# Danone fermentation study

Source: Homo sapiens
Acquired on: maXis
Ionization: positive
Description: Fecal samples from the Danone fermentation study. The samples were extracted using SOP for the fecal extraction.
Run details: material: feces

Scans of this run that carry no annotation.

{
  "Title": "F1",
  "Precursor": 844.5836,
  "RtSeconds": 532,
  "m_z": [175.1352,213.1093,271.1495,291.2172,365.1378,447.2919,563.3734,603.4150,621.4229,690.4901,793.5610,841.2344,841.3961,841.5961,841.6735,841.9014,842.1060,842.2699,842.6132,842.6783,842.8329,844.5837],
  "int": [12,11,14,9,13,15,9,9,8,8,10,23,9,30,102,14,50,10,56,65,9,999]
}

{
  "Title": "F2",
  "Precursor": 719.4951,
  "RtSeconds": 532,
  "m_z": [99.0755,184.8865,226.9495,252.8745,293.1860,346.8747,381.3751,387.2350,430.2617,435.3140,490.0608,554.3732,650.4592,669.7977,679.4596,699.4749,701.2199,716.5350,717.0144,717.5209,717.5922,719.4944],
  "int": [28,58,43,27,25,34,27,26,25,40,28,28,23,26,23,33,23,37,41,91,77,999]
}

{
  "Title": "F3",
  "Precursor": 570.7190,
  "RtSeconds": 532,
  "m_z": [160.9938,186.1229,215.1472,226.9525,228.9794,229.1340,267.0890,283.2600,284.2873,351.2355,364.9355,427.0191,446.8829,467.3853,511.9764,527.3246,544.8439,549.9085,568.3872,568.5015,568.5598,570.7218],
  "int": [26,25,28,46,23,23,23,57,30,23,26,23,26,26,27,26,24,25,32,26,26,999]
}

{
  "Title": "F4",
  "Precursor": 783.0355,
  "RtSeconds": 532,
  "m_z": [87.0440,184.0762,203.1272,226.9576,531.3380,573.3645,643.5339,644.5282,649.4091,733.9937,739.4860,762.5099,763.0136,763.5184,763.8376,764.0054,779.4897,779.5689,779.6301,780.5402,781.5206,783.0402],
  "int": [299,200,189,148,148,189,279,157,183,180,163,961,999,473,195,177,197,174,157,174,200,979]
}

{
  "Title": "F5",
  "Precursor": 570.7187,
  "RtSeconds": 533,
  "m_z": [87.0454,215.1453,228.8253,243.9387,283.2653,295.9650,298.9865,311.3203,336.9219,363.9301,402.8589,422.3521,469.3203,508.3457,531.5574,554.1273,562.3716,567.5826,567.8593,568.4905,568.5693,570.7202],
  "int": [14,35,15,25,39,14,15,21,17,20,15,15,18,20,17,21,14,16,14,14,17,999]
}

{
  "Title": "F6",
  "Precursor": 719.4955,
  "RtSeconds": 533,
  "m_z": [101.0879,157.1286,173.1307,184.8929,215.1463,264.1876,293.2028,294.9225,308.2280,309.2047,372.2670,403.3209,407.2223,419.2571,467.3851,715.5479,716.4560,716.5375,716.5864,717.0197,717.5426,719.4934],
  "int": [27,30,22,45,37,32,34,22,23,21,20,27,21,27,21,30,21,25,21,48,95,999]
}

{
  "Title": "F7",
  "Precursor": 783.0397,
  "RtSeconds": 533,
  "m_z": [87.0441,197.1176,200.1213,226.9520,299.1411,399.2251,457.2812,501.3239,533.3288,643.5164,733.9941,762.5096,762.8043,763.0189,763.5152,764.0435,764.1652,764.5214,779.5190,779.6283,780.5439,783.0335],
  "int": [999,171,198,195,159,210,180,171,225,207,165,936,252,678,447,201,201,183,435,306,213,480]
}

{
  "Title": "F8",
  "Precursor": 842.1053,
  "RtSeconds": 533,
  "m_z": [99.0833,117.0930,175.1342,206.1504,216.9238,226.9504,233.1747,244.1698,255.1560,362.9327,365.1342,447.2925,505.3311,679.4709,771.6187,833.5904,838.6179,839.5717,839.6871,839.8942,840.5523,842.1058],
  "int": [232,192,443,182,172,483,232,199,199,258,182,371,275,212,152,159,175,255,232,152,199,999]
}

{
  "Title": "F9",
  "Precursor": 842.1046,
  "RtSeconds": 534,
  "m_z": [117.0898,175.1345,226.9516,331.2369,349.2625,430.9117,447.2956,505.3350,529.3458,563.3690,566.8902,621.4302,679.4134,679.4665,702.8595,737.5133,795.5681,838.5654,839.4870,839.5549,839.6192,842.1022],
  "int": [124,122,220,129,107,109,247,174,126,162,198,142,126,138,124,107,105,126,137,262,177,999]
}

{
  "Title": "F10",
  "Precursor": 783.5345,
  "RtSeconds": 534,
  "m_z": [87.0434,565.3867,643.5235,733.3730,733.4896,733.9911,740.0181,762.5107,763.0190,763.5131,764.1847,764.5299,764.5919,779.5505,779.6144,780.5052,780.6069,781.0514,781.5074,781.5493,781.6293,783.5333],
  "int": [315,168,382,168,278,208,159,837,449,315,195,339,199,235,238,272,266,156,336,391,229,999]
}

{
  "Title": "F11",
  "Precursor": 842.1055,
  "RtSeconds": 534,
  "m_z": [117.0927,157.0996,175.1364,215.1397,226.9515,233.1720,244.1672,313.2076,331.2186,389.2498,505.3359,563.3847,566.8846,621.4249,678.5945,679.4612,680.4703,735.4919,737.5022,795.5535,839.6378,842.1084],
  "int": [380,254,170,189,556,344,184,155,189,170,260,330,239,199,273,173,155,191,254,375,325,999]
}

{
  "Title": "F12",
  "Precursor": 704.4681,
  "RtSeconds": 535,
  "m_z": [99.0796,157.1156,158.9641,226.9509,264.1851,362.9276,365.1366,429.8340,430.9117,634.4464,670.4253,681.4598,682.4698,683.0077,701.5460,701.9852,702.0264,702.4457,702.5000,702.5587,702.8549,704.4749],
  "int": [59,33,58,208,33,74,101,34,86,46,40,52,38,33,124,60,41,37,120,84,38,999]
}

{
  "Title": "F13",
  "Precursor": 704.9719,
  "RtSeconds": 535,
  "m_z": [81.0328,158.9630,184.0758,184.8896,206.1355,226.9541,252.8786,261.8673,294.9366,335.1757,362.9261,365.1305,366.1398,404.9279,498.9089,657.4532,669.4641,701.5495,701.9908,702.4953,702.5588,704.9738],
  "int": [40,39,39,38,52,89,35,35,39,48,58,188,61,47,63,39,40,55,76,198,56,999]
}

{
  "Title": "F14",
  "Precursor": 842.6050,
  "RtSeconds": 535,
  "m_z": [117.0910,175.1334,226.9524,244.1713,389.2556,447.2951,505.3337,563.3735,621.4247,678.5919,679.4428,679.4592,679.5964,737.5067,738.4981,795.5410,796.5705,839.5920,840.6534,840.8829,841.0820,842.6116],
  "int": [158,181,215,151,174,319,235,402,258,176,151,151,174,244,197,170,138,206,185,210,165,999]
}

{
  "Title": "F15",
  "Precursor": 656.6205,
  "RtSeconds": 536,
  "m_z": [184.8903,216.9208,226.9535,252.2734,264.2724,265.2682,282.2802,283.2880,300.2946,320.8633,337.1059,399.3886,587.5681,621.5991,634.1004,638.6138,639.6013,640.6237,653.4673,653.5544,654.5792,656.6239],
  "int": [121,144,111,144,241,156,788,154,123,109,194,95,144,95,92,635,237,182,107,294,170,999]
}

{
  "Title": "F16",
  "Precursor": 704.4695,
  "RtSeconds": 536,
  "m_z": [81.0303,157.1232,158.9622,184.0761,184.8878,226.9485,362.9358,365.1424,366.1427,419.2415,430.9138,445.3011,665.9408,681.4639,681.9666,690.6412,700.4927,701.5421,701.9960,702.4976,702.5628,704.4704],
  "int": [20,26,37,56,40,35,33,98,29,21,49,21,27,36,36,23,23,69,137,99,35,999]
}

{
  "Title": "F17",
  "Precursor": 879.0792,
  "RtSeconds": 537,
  "m_z": [158.9667,217.1021,226.9528,311.2955,331.2227,337.1023,365.1354,401.2897,445.2791,540.8877,594.3761,643.5342,843.5765,844.0685,844.5821,844.9790,845.0878,845.5916,846.0906,846.5916,875.6714,876.6625],
  "int": [38,37,156,68,34,47,70,43,35,38,36,54,61,97,999,39,873,467,292,60,45,41]
}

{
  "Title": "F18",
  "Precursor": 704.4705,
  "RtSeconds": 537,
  "m_z": [157.1263,158.9676,184.0710,184.8894,200.1199,226.9484,362.9201,365.1343,366.1353,417.1800,430.9155,498.9001,634.4360,682.9755,701.3976,701.4903,701.5510,701.9349,702.0026,702.4861,702.5635,704.4713],
  "int": [44,45,30,30,28,88,44,99,64,32,49,31,46,33,47,33,91,31,120,59,101,999]
}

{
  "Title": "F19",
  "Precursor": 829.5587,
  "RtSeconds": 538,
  "m_z": [87.0435,117.0890,157.1209,175.1317,214.1355,226.9528,235.1368,302.2043,331.2198,389.2568,411.2795,505.3230,621.4186,679.4610,691.5513,778.5427,806.5488,825.6557,826.6440,827.0718,827.5962,829.5575],
  "int": [66,83,48,120,47,97,45,48,88,51,44,44,57,60,52,58,60,132,90,60,134,999]
}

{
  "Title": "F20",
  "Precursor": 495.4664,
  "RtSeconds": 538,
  "m_z": [74.9047,80.1072,86.0625,90.9788,138.9839,158.9660,165.1430,184.8957,187.0366,218.1125,226.9490,241.1427,246.1215,259.8866,313.8428,320.8565,454.8423,454.9268,493.2268,493.3259,493.8631,495.4681],
  "int": [22,18,18,28,18,99,27,18,21,19,79,21,25,17,22,19,20,22,31,20,18,999]
}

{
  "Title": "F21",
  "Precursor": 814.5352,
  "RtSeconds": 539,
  "m_z": [81.0296,87.0432,150.1304,203.1279,287.6903,359.2057,678.6020,679.6035,680.6119,734.6232,762.5073,764.1934,785.4735,791.5418,792.0459,792.5297,793.5291,811.6274,812.0667,812.5626,812.6497,814.5406],
  "int": [12,44,19,13,14,13,130,65,13,13,26,12,12,49,28,38,13,29,79,97,19,999]
}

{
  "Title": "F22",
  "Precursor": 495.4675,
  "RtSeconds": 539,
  "m_z": [152.1307,158.9615,177.1296,182.8784,184.8900,203.1263,218.9269,226.9525,235.0861,242.8465,286.0303,294.9211,294.9416,341.2167,378.8271,382.6730,406.7584,430.9225,431.2404,493.2213,493.5426,495.4673],
  "int": [13,30,11,11,34,14,17,95,15,16,21,16,23,16,13,13,12,13,14,14,21,999]
}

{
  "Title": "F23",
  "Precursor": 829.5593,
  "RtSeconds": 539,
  "m_z": [101.0982,115.0762,117.0894,215.1504,226.9531,235.1524,258.1644,389.2489,485.3140,621.4295,737.5206,795.5581,807.0491,825.5740,825.6520,826.5426,826.6410,827.0741,827.5877,827.6453,827.9036,829.5628],
  "int": [41,38,63,58,98,34,55,35,39,54,44,55,46,37,123,62,127,49,82,67,37,999]
}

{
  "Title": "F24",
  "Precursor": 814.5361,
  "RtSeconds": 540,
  "m_z": [87.0450,115.0760,362.9257,475.2879,485.3014,678.5998,679.6058,680.6172,733.4945,748.6056,762.5094,763.5117,785.5134,791.5344,792.0364,792.5464,811.6086,811.6758,812.0659,812.3643,812.5645,814.5397],
  "int": [28,10,11,12,11,111,55,12,10,12,22,16,20,53,42,12,26,15,117,13,102,999]
}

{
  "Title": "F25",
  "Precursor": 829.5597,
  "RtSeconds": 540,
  "m_z": [87.0479,186.1271,226.9513,244.1664,271.1504,418.2975,447.2914,621.4073,679.4570,737.4899,805.5584,806.0385,806.5586,807.0694,807.5568,808.0611,825.5918,825.6436,826.5948,826.6387,827.6144,829.5595],
  "int": [41,103,67,56,38,48,52,47,49,44,45,43,92,50,61,43,64,203,44,87,56,999]
}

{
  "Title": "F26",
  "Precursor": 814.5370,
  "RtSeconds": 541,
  "m_z": [87.0450,145.0903,150.1271,203.1283,355.2462,533.3228,678.6031,679.5975,762.5197,763.0148,768.5308,769.0384,791.5317,792.0403,792.5288,811.6129,811.6667,811.9365,812.0576,812.5667,812.6595,814.5373],
  "int": [33,7,9,15,8,9,64,18,10,15,9,13,68,34,31,15,7,9,99,86,7,999]
}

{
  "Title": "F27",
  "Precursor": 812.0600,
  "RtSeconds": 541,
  "m_z": [81.0321,87.0451,117.0912,203.1284,337.1071,678.6048,679.6181,762.5216,763.0161,763.8436,764.1875,764.8503,768.5360,770.0569,791.5339,792.0388,792.4791,792.5339,808.0458,808.5452,809.5853,812.0580],
  "int": [243,714,171,180,189,984,480,300,222,210,174,177,306,180,870,885,195,750,303,210,312,999]
}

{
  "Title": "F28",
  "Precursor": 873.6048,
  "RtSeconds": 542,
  "m_z": [216.9233,226.9477,233.1745,362.9284,430.9135,464.5486,559.5154,566.8894,612.3989,702.8590,734.6155,737.4951,844.5857,845.0897,845.5826,853.5902,869.6379,870.6088,870.6789,871.1145,871.6005,873.6032],
  "int": [39,46,28,40,59,21,23,23,23,20,27,29,94,59,33,48,25,21,35,68,48,999]
}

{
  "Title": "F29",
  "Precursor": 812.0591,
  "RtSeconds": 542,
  "m_z": [87.0447,88.0462,150.1254,233.1809,255.1532,475.2887,676.9356,678.5999,679.6006,762.5150,763.0099,763.5045,768.5370,769.0408,791.5291,792.0362,792.5367,808.5206,808.6671,809.8461,810.0759,812.0615],
  "int": [517,103,190,124,107,116,103,351,210,216,113,118,109,109,911,834,404,103,126,103,116,999]
}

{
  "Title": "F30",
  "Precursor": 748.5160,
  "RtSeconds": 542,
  "m_z": [226.9512,252.8741,253.8762,321.1485,351.2133,362.9286,437.1956,678.4883,678.6041,679.6068,680.5857,680.6193,744.5709,744.6182,744.8478,745.1890,745.5249,745.5864,745.8577,746.0323,746.5764,748.5141],
  "int": [53,34,48,33,60,36,38,37,554,101,47,60,40,33,101,128,64,49,62,52,83,999]
}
